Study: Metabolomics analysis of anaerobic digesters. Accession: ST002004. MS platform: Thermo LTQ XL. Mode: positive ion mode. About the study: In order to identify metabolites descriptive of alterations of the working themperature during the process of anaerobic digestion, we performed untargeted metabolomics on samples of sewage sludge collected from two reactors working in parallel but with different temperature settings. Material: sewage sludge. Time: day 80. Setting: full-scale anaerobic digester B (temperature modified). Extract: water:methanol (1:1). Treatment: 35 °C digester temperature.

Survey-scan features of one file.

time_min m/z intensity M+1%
22.57 288.117 1.2e4 -
22.57 247.209 1.0e4 -
22.58 140.001 8.6e4 -
22.58 435.250 1.2e4 -
22.58 394.352 1.1e4 -
22.58 204.141 9.8e3 -
22.58 391.225 9.0e3 -
22.61 81.044 1.4e4 -
22.61 104.992 1.2e4 -
22.63 164.106 6.7e4 -
22.63 105.042 1.4e4 -
22.64 112.895 2.5e4 -
22.64 59.059 2.1e4 -
22.64 104.107 1.2e4 -
22.67 81.987 2.1e4 -
22.67 56.049 8.6e3 -
22.72 164.107 7.8e4 -
22.73 114.091 1.4e4 -
22.73 146.094 9.1e3 -
22.73 325.069 8.1e3 -
22.75 123.091 3.8e5 -
22.75 64.015 3.0e5 -
22.75 286.107 1.3e4 -
22.76 60.044 4.3e5 -
22.76 165.109 2.6e5 -
22.76 356.352 8.0e3 -
22.78 164.113 7.1e4 -
22.78 164.103 2.6e4 -
22.78 195.122 9.5e3 -
22.79 164.117 2.5e4 -
22.79 79.990 1.1e4 -
22.81 286.120 1.3e4 -
22.84 176.139 7.9e4 -
22.84 96.921 8.7e3 -
22.84 164.126 7.9e3 -
22.86 358.368 1.1e4 -
22.87 146.093 1.6e4 -
22.87 398.002 1.3e4 -
22.87 288.117 1.0e4 -
22.87 207.159 8.3e3 -
22.90 482.404 1.0e4 -
22.92 166.113 1.6e4 -
22.92 146.094 1.3e4 -
22.92 124.086 9.4e3 -
22.92 77.071 9.1e3 -
22.93 326.068 1.1e4 -
22.93 105.042 8.9e3 -
22.98 60.044 3.9e5 -
22.98 218.033 9.1e3 -
22.99 164.103 2.5e4 -
23.02 165.109 2.4e5 -
23.04 166.106 1.3e5 -
23.04 199.180 9.5e3 -
23.04 263.178 8.3e3 -
23.05 104.992 1.5e4 -
23.05 165.107 1.3e4 -
23.05 96.921 1.0e4 -
23.05 459.350 8.6e3 -
23.07 60.044 4.1e5 -
23.07 503.377 1.4e4 -
23.07 164.079 1.3e4 -
23.07 547.402 7.9e3 -
23.08 164.140 1.3e4 -
23.10 164.100 1.5e4 -
23.10 288.117 1.0e4 -
23.14 60.044 3.9e5 -
23.16 104.107 9.8e3 -
23.17 164.107 6.3e4 -
23.17 286.106 1.0e4 -
23.17 482.404 8.9e3 -
23.19 268.097 1.4e4 -
23.19 105.042 1.1e4 -
23.19 195.122 9.2e3 -
23.20 165.109 2.4e5 4
23.20 325.072 9.3e3 -
23.22 117.113 8.1e4 -
23.22 81.988 2.4e4 -
23.22 59.059 2.3e4 -
23.22 164.140 1.1e4 -
23.22 79.991 8.9e3 -
23.22 164.126 8.4e3 -
23.25 60.044 3.7e5 -
23.25 64.015 2.6e5 -
23.26 146.099 1.1e4 -
23.26 164.080 8.7e3 -
23.28 378.322 1.0e4 -
23.28 164.120 1.0e4 -
23.28 124.095 8.1e3 -
23.31 60.044 3.9e5 -
23.34 112.896 2.7e4 -
23.34 286.120 1.5e4 -
23.35 449.217 8.1e3 -
23.37 79.989 4.3e5 -
23.37 123.091 2.9e5 -
23.37 212.086 9.8e3 -
23.38 64.015 2.5e5 -
23.40 60.044 3.5e5 2
23.40 288.118 1.1e4 -
23.40 79.029 8.1e3 -
23.41 79.989 4.3e5 -
23.41 146.093 1.4e4 -
23.45 287.117 7.3e4 -
23.49 60.044 3.6e5 -
23.49 64.015 2.4e5 -
23.49 165.109 2.1e5 -
23.49 101.071 9.8e4 -
23.49 263.178 1.1e4 -
23.49 150.094 1.0e4 -
23.49 328.321 8.2e3 -
23.52 81.988 2.4e4 -
23.52 268.102 9.7e3 -
23.55 64.015 2.6e5 -
23.57 268.097 1.4e4 -
23.57 281.189 1.3e4 -
23.57 114.892 1.1e4 -
23.60 60.044 4.1e5 2
23.60 286.106 1.0e4 -
23.60 286.122 8.8e3 -
23.61 79.989 4.6e5 -
23.63 118.086 1.1e5 -
23.63 164.117 2.0e4 -
23.63 96.922 1.3e4 -
23.63 158.012 9.9e3 -
23.63 325.072 8.4e3 -
23.64 83.060 8.9e3 -
23.66 262.201 8.6e3 -
23.67 164.103 1.5e4 -
23.67 222.163 1.4e4 -
23.67 268.103 9.7e3 -
23.69 546.400 1.6e4 -
23.70 81.988 2.2e4 -
23.70 164.123 8.2e3 -
23.72 79.989 4.6e5 -
23.72 123.091 2.6e5 -
23.72 81.044 1.0e4 -
23.79 165.109 1.8e5 -
23.79 286.120 1.1e4 -
23.82 123.091 2.5e5 -
23.89 164.080 1.0e4 -
23.90 112.895 2.9e4 -
23.92 79.989 4.5e5 -
23.92 286.107 1.0e4 -
23.93 60.044 4.0e5 -
23.93 124.095 1.1e4 -
23.93 105.042 9.1e3 -
23.95 165.109 1.6e5 -
23.96 279.159 1.8e4 -
23.96 155.087 1.6e4 -
23.96 325.072 1.5e4 -
23.98 81.987 2.2e4 -
23.98 146.094 1.6e4 -
23.98 326.067 1.3e4 -
24.02 60.044 3.9e5 -
24.02 286.122 8.1e3 -
24.07 64.015 2.6e5 -
24.07 118.086 1.0e5 -
24.07 120.966 1.3e4 -
24.07 83.060 1.1e4 -
24.08 165.109 1.6e5 -
24.08 326.067 8.7e3 -
24.08 146.095 8.0e3 -
24.10 64.015 2.4e5 -
24.16 79.989 4.3e5 -
24.16 391.224 8.6e3 -
24.17 123.091 2.3e5 -
24.20 164.106 3.9e4 -
24.20 288.117 9.1e3 -
24.20 455.347 8.6e3 -
24.25 171.149 6.2e4 10
24.27 468.389 8.3e3 -
24.30 325.073 1.2e4 -
24.33 165.109 1.3e5 -
24.33 120.966 1.2e4 -
24.34 164.104 1.3e4 -
24.36 64.015 2.2e5 -
24.37 79.989 4.0e5 -
24.39 164.103 1.7e4 -
24.39 164.116 1.7e4 -
24.42 60.044 3.4e5 1
24.46 96.922 1.1e4 -
24.46 178.125 8.7e3 -
24.48 64.015 2.3e5 -
24.51 164.106 2.7e4 -
24.51 325.073 1.1e4 -
24.53 411.321 1.5e4 -
24.53 286.121 8.8e3 -
24.54 96.921 1.4e4 -
24.56 79.989 4.5e5 2
24.56 64.015 2.5e5 -
24.56 164.107 3.4e4 -
24.56 512.415 8.2e3 -
24.57 59.059 2.1e4 -
24.74 60.044 3.3e5 -
24.77 79.989 3.9e5 -
24.77 325.072 1.1e4 -
24.80 164.116 1.0e4 -
24.83 88.075 8.3e4 -
24.85 60.044 3.3e5 -
24.86 81.044 8.2e3 -
24.89 164.106 1.7e4 -
